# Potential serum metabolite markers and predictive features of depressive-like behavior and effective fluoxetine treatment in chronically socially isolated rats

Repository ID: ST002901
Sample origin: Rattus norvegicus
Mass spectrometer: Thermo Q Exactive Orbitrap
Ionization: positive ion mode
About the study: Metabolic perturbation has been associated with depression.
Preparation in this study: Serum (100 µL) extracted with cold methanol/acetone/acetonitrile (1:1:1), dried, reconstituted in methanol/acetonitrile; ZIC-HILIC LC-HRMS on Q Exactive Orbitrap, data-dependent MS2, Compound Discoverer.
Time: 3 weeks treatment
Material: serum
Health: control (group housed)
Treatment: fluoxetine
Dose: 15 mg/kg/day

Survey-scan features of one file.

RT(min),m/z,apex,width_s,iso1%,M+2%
19.08,60.0446,2.7e5,100,-,-
19.08,317.2176,4.8e4,20,-,-
19.08,153.1020,2.7e4,30,-,-
19.08,86.0234,2.0e4,133,-,-
19.08,133.0632,1.8e4,109,-,-
19.14,132.1017,1.2e6,36,-,-
19.14,90.0548,9.1e5,76,-,-
19.14,874.6972,3.2e5,27,-,-
19.14,875.1978,1.5e5,23,-,-
19.14,874.1960,1.4e5,33,-,-
19.14,879.9413,3.4e4,17,75,-
19.14,132.9870,2.9e4,109,-,-
19.14,161.1645,2.4e4,20,-,-
19.19,171.1488,5.9e5,351,-,-
19.19,874.4468,2.8e5,27,75,-
19.19,76.0392,1.9e5,195,-,-
19.19,135.0026,1.3e5,112,-,-
19.19,275.1708,4.9e4,13,-,-
19.19,238.1114,4.8e4,315,-,-
19.19,880.1927,3.4e4,20,-,-
19.19,250.1543,3.3e4,23,-,-
19.19,782.5657,2.6e4,163,-,-
19.19,152.1067,2.6e4,192,-,-
19.19,172.9559,2.1e4,46,-,-
19.19,352.3200,1.9e4,472,-,-
19.25,107.9667,5.3e4,109,-,-
19.25,77.0911,2.0e4,63,-,-
19.30,246.1806,4.3e4,13,-,-
19.30,141.0656,3.0e4,162,-,-
19.30,195.0051,2.9e4,338,-,-
19.30,82.9448,2.5e4,116,-,-
19.30,174.1597,2.4e4,23,-,-
19.36,146.1649,3.3e5,335,-,-
19.36,116.0799,3.3e4,79,-,-
19.36,270.9770,2.9e4,63,-,-
19.41,141.1132,2.6e5,13,-,-
19.41,60.0446,2.6e5,30,-,-
19.41,232.1398,6.8e4,13,-,-
19.41,128.0816,3.5e4,419,-,-
19.41,213.9825,2.6e4,152,-,-
19.41,222.1484,2.1e4,431,-,-
19.41,167.1064,2.0e4,252,-,-
19.58,128.0704,3.5e5,152,-,-
19.58,131.1289,1.4e5,13,-,-
19.58,204.1339,3.9e4,13,-,-
19.63,112.0818,1.1e5,16,-,-
19.63,112.0807,5.4e4,10,-,-
19.63,100.0787,3.1e4,40,-,-
19.63,164.9298,2.1e4,106,-,-
19.63,161.1282,2.1e4,23,-,-
19.63,208.1328,1.9e4,69,-,-
19.69,113.0838,3.1e5,10,-,-
19.69,215.0348,2.8e5,23,9,48
19.69,112.0908,2.0e5,13,-,-
19.69,174.0082,3.8e4,16,-,-
19.74,285.0876,2.2e5,16,-,-
19.74,136.0867,1.9e5,16,-,-
19.74,134.0686,6.7e4,16,-,-
19.74,83.0690,6.3e4,16,-,-
19.74,68.0495,4.1e4,26,-,-
19.74,126.0911,4.0e4,33,-,-
19.74,137.0707,3.4e4,53,-,-
19.74,96.0573,3.4e4,20,-,-
19.74,176.0064,2.5e4,13,-,-
19.80,188.1754,1.6e6,17,9,-
19.80,90.9765,2.5e5,162,-,-
19.80,158.9638,1.1e5,159,-,-
19.80,80.9478,7.6e4,156,-,-
19.80,119.0602,2.4e4,109,-,-
19.80,294.9382,2.1e4,202,-,-
19.80,242.9248,1.9e4,109,-,-
19.80,362.9252,1.9e4,36,-,-
19.85,164.1067,2.5e4,398,-,-
19.85,332.9473,2.3e4,132,-,-
19.85,130.1225,2.0e4,232,-,-
19.85,242.1022,1.9e4,26,-,-
19.91,132.1017,8.0e5,36,-,-
19.91,103.1228,1.6e5,17,-,-
19.91,112.0755,3.4e4,329,-,-
19.91,152.0996,2.3e4,222,-,-
19.91,172.0576,2.1e4,152,-,-
19.91,195.1376,1.9e4,46,-,-
19.96,124.0585,5.3e4,498,-,-
19.96,239.0966,3.2e4,222,-,-
19.96,195.0873,2.7e4,149,-,-
19.96,204.1227,2.0e4,195,-,-
19.96,189.0461,1.8e4,79,-,-
20.02,84.0573,4.1e5,152,-,-
20.02,141.1132,2.5e5,40,-,-
20.02,159.1489,1.4e5,17,-,-
20.02,220.9341,5.8e4,73,-,-
20.02,225.0289,4.5e4,43,-,-
20.02,207.9889,4.2e4,53,-,-
20.02,312.9421,4.2e4,50,-,-
20.02,123.0487,3.6e4,30,-,-
20.02,184.0024,3.3e4,20,-,-
20.02,226.1643,2.8e4,332,-,-
20.02,238.1149,1.9e4,59,-,-
20.02,157.1332,1.8e4,23,-,-
20.07,180.0440,1.6e5,36,-,-
